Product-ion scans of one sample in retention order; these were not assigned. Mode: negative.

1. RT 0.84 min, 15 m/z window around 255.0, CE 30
147.0 100
119.0 55
103.0 54
220.9 53
175.0 52
232.9 47
131.0 38
205.0 33
192.9 31
210.9 21
248.9 20
164.9 17
238.9 12
177.0 11
224.9 9
255.2 8
246.9 8
91.0 8
121.0 7
233.9 7
104.0 7
222.9 7
132.0 7
252.9 6
194.9 6
206.0 6
133.0 6
234.9 6

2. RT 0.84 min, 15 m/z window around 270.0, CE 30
147.0 100
175.0 57
119.0 39
248.9 24
220.9 16
192.9 15
131.0 6
103.0 3
164.9 3
133.0 3

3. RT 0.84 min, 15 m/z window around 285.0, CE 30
147.0 100
175.0 80
131.0 48
119.0 27
159.0 24
236.9 19
133.0 18
280.9 14
103.0 14
220.9 13
250.9 10
262.9 10
252.9 8
161.0 8
216.0 8
132.0 7
285.1 7
192.9 7
149.0 7
238.9 6
225.0 6
208.9 6
222.9 5
151.0 5
278.9 5
121.0 5
221.0 5
283.3 5

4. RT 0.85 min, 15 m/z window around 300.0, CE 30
147.0 100
175.0 67
119.0 17
278.9 14
250.9 8
214.9 6
200.0 4
220.9 4

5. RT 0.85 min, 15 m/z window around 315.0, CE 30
236.9 100
161.0 91
147.0 85
216.0 71
264.9 66
189.0 64
225.0 58
262.9 54
271.0 49
119.0 49
238.9 47
175.0 45
274.0 43
93.0 39
294.9 37
278.9 37
280.9 34
234.1 28
221.0 25
308.9 25
224.9 25
298.9 24
76.0 24
272.0 23
163.0 23
85.1 22
66.7 22
307.1 22

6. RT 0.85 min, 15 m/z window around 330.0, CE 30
278.9 100
306.9 77
250.9 60
147.0 36
298.9 32
280.9 31
308.9 28
177.0 26
326.9 23
322.9 22
201.0 18
275.9 17
177.0 17
316.9 17
175.0 17
93.0 16
115.7 16
312.9 15
97.6 15
236.9 14
106.3 13
134.5 13
56.3 12

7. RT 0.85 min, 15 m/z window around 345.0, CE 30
294.9 100
193.0 89
262.9 81
181.0 80
147.0 76
220.9 70
266.9 68
310.9 67
154.0 58
322.9 58
266.9 55
312.9 53
81.7 51
96.0 51
139.1 45
95.0 44
132.0 44
54.1 41
56.2 39

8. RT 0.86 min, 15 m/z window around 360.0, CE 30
278.9 100
147.0 100
334.9 95
306.9 90
205.0 46
250.9 45
175.0 36
264.9 36
206.9 35
279.9 33
234.9 33
91.8 31
236.9 30
326.9 30
298.9 26
196.9 26
222.9 25
280.9 25
193.0 24
326.9 23
248.9 22
290.3 22
177.0 22
119.0 21
117.6 19
103.2 19
342.3 19
67.1 18

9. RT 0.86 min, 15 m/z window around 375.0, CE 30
266.9 100
294.9 81
147.0 76
322.9 61
350.9 49
222.9 29
175.0 29
220.9 28
119.0 28
131.0 25
246.9 24
192.9 24
248.9 20
194.9 19
250.9 18
220.9 18
103.0 17
338.9 17
197.9 17
94.9 15
59.0 14
51.3 11

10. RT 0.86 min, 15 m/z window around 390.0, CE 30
147.0 100
175.0 60
232.9 45
131.0 32
260.9 25
103.0 23
205.0 23
276.9 19
382.9 19
119.0 19
386.8 18
262.9 18
273.7 17
278.9 17
334.9 14
234.9 13
143.8 13
55.9 13
89.6 13
156.8 13
118.9 11
101.8 10
167.6 10
56.2 9

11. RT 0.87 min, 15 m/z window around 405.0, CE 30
147.0 100
175.0 85
276.9 43
248.9 37
382.9 32
220.9 30
91.8 29
119.0 24
402.8 22
354.9 17
400.9 17
326.9 16
310.9 16
150.5 14
159.7 13
224.3 13
105.4 13
70.6 12
84.1 12
79.8 12
61.7 11
54.7 11
72.5 11
54.8 11

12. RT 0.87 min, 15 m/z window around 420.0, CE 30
175.0 100
147.0 88
243.1 34
119.0 31
363.6 24
131.0 24
272.0 24
216.3 24
228.6 24
94.2 22
153.4 22
130.3 21
55.9 19
59.9 19
72.1 18

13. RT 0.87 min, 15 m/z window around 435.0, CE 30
175.0 100
147.0 91
354.9 39
390.8 28
105.7 25
81.1 23
75.1 20
65.8 20
61.9 19
84.2 19

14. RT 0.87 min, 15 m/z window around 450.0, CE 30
228.9 100
444.8 92
191.3 85
127.7 79
140.7 78
68.3 75
212.8 74
86.9 72

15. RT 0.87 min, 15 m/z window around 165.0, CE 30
138.1 100
108.0 88
131.0 76
103.0 68
133.0 56
119.0 55
160.0 47
154.9 44
91.0 30
116.9 23
105.0 23
153.0 21
150.9 20
147.0 20
164.0 20
136.0 20
159.0 16
164.9 15
132.0 14
149.0 12
135.0 10
104.0 10
69.0 9
139.1 9
136.9 9
132.0 8
152.0 8
75.0 7

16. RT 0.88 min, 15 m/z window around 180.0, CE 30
147.0 100
119.0 56
154.9 29
178.9 10
168.9 10
150.9 8
175.0 7
164.9 5
91.0 5
149.0 4
173.0 4
156.9 3
155.9 3
169.0 3

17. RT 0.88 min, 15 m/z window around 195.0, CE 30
164.9 100
119.0 43
194.9 41
167.0 36
178.9 32
91.0 31
147.0 28
161.0 26
190.9 24
168.9 22
177.0 20
150.9 16
176.9 15
149.0 14
179.0 13
144.0 13
105.0 12
75.0 11
192.9 11
163.0 10
146.1 10
193.0 8
181.0 7
125.0 7
166.9 7
182.9 6
135.0 6
168.9 6

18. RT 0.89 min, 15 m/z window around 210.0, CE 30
181.0 100
177.0 25
182.0 21
153.0 18
183.0 17
119.0 11
179.0 11
162.1 10
135.0 10
149.0 9
163.0 8
192.9 7
164.9 7
189.0 7
194.9 7
80.0 7
205.0 6
160.0 6
75.0 6
103.0 6
207.0 5
196.9 5
178.0 4
209.0 4
177.0 4
155.0 4
207.0 4
204.0 3

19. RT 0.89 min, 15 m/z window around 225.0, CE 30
196.9 100
178.9 31
192.9 26
149.0 17
164.9 16
119.0 15
147.0 13
205.0 12
210.9 10
224.9 10
177.0 9
164.0 8
220.9 8
193.0 8
168.9 7
167.0 7
197.9 6
198.9 6
224.9 6
150.9 6
91.0 6
103.0 6
218.9 5
194.9 5
208.0 5
95.0 5
201.0 4
223.1 4

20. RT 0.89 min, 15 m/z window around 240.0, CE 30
205.0 100
147.0 82
177.0 66
103.0 60
119.0 56
206.9 52
147.0 52
192.9 50
131.0 48
179.0 31
133.0 28
194.9 28
160.0 27
220.9 27
219.0 27
164.9 27
196.9 24
224.9 24
105.0 24
217.0 22
237.0 21
210.9 20
116.9 20
206.0 18
212.9 17
189.0 16
191.0 16
189.1 16

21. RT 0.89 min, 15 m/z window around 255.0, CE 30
147.0 100
119.0 62
220.9 56
232.9 46
175.0 41
103.0 40
131.0 34
192.9 34
210.9 28
205.0 24
248.9 21
164.9 17
255.2 16
252.9 14
222.9 14
238.9 12
177.0 11
234.9 10
133.0 8
233.9 8
224.9 8
250.9 8
121.0 7
208.9 6
91.0 6
218.9 6
206.0 5
181.0 5

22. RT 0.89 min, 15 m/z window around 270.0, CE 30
147.0 100
175.0 48
119.0 33
248.9 26
220.9 19
192.9 14
133.0 4
131.0 4
80.0 4
245.0 4
172.0 3
238.9 3

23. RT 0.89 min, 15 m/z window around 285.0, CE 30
147.0 100
175.0 73
131.0 44
159.0 28
280.9 23
236.9 20
119.0 20
133.0 16
220.9 15
222.9 15
250.9 15
278.9 14
285.1 13
103.0 13
208.9 12
262.9 12
121.0 11
224.9 10
282.9 9
214.9 9
161.0 8
234.9 8
221.0 8
193.0 8
268.9 7
142.8 7
151.0 7
91.8 7

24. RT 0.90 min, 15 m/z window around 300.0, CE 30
147.0 100
175.0 72
278.9 18
119.0 16
250.9 11
220.9 7
214.9 6
177.0 5
177.0 4
298.9 4
181.0 4
222.9 4
238.9 4
145.0 3
268.9 3
148.0 3
192.9 3
176.0 3

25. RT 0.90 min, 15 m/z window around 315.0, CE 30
161.0 100
193.0 94
189.0 88
236.9 81
147.0 79
280.9 66
119.0 64
93.0 62
266.9 61
221.0 57
290.9 56
298.9 54
262.9 49
250.9 49
91.8 48
310.9 48
294.9 46
177.0 44
225.0 35
148.2 33
146.7 32
82.6 30
58.8 29
68.5 27
91.5 26

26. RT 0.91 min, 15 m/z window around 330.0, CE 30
278.9 100
306.9 90
250.9 53
147.0 39
280.9 35
177.0 22
326.9 21
274.9 20
220.9 20
93.0 20
195.0 19
91.8 19
298.9 19
185.5 17
57.1 16
142.8 16
129.7 16
224.0 16
65.7 15
57.1 14

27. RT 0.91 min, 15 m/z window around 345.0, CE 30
147.0 100
193.0 96
221.0 78
290.9 78
91.8 74
181.0 58
220.9 58
93.0 57
266.9 56
119.0 52
133.9 52
326.9 51
310.9 48
195.0 47
322.9 46
267.9 44
195.0 42
93.8 41
294.4 39
328.9 39
89.6 39
167.2 37
148.4 36
71.9 33
61.6 31
50.2 30

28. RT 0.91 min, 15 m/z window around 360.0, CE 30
306.9 100
278.9 81
334.9 73
206.9 62
356.9 47
175.0 45
205.0 38
147.0 34
329.5 33
202.3 31
62.2 30
171.8 29
69.3 29
160.0 28
92.3 28
326.4 28
52.6 23

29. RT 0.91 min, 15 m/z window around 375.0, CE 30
294.9 100
266.9 82
350.9 66
322.9 60
147.0 40
192.9 27
194.9 27
218.9 26
238.9 24
175.0 23
220.9 22
86.7 21
179.6 20
68.6 20
102.9 20
59.0 19
59.5 18
102.8 17
76.4 16
107.0 16

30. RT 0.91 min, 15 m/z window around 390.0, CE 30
175.0 100
147.0 100
232.9 86
119.0 54
183.7 54
160.3 47
360.9 47
163.4 46
111.5 42
91.5 40
60.9 38

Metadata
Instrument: Thermo Q Exactive Orbitrap
Study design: Affinity purification of His-tagged E. coli essential enzymes and transcription factors overexpressed in E. coli, followed by LC-MS of co-purified endogenous small molecule ligands. Each bait protein was pulled down from cells grown in terrific broth, with standard mixes run for compound identification.
Run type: standard
Method: negative ion mode, C18 reversed phase
Material: small molecule standard mixes
Run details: chromatography: Reversed phase; Thermo Hypersil GOLD aQ C18 (100 x 2.1mm,1.9um); sample source: standards (STD)
Title: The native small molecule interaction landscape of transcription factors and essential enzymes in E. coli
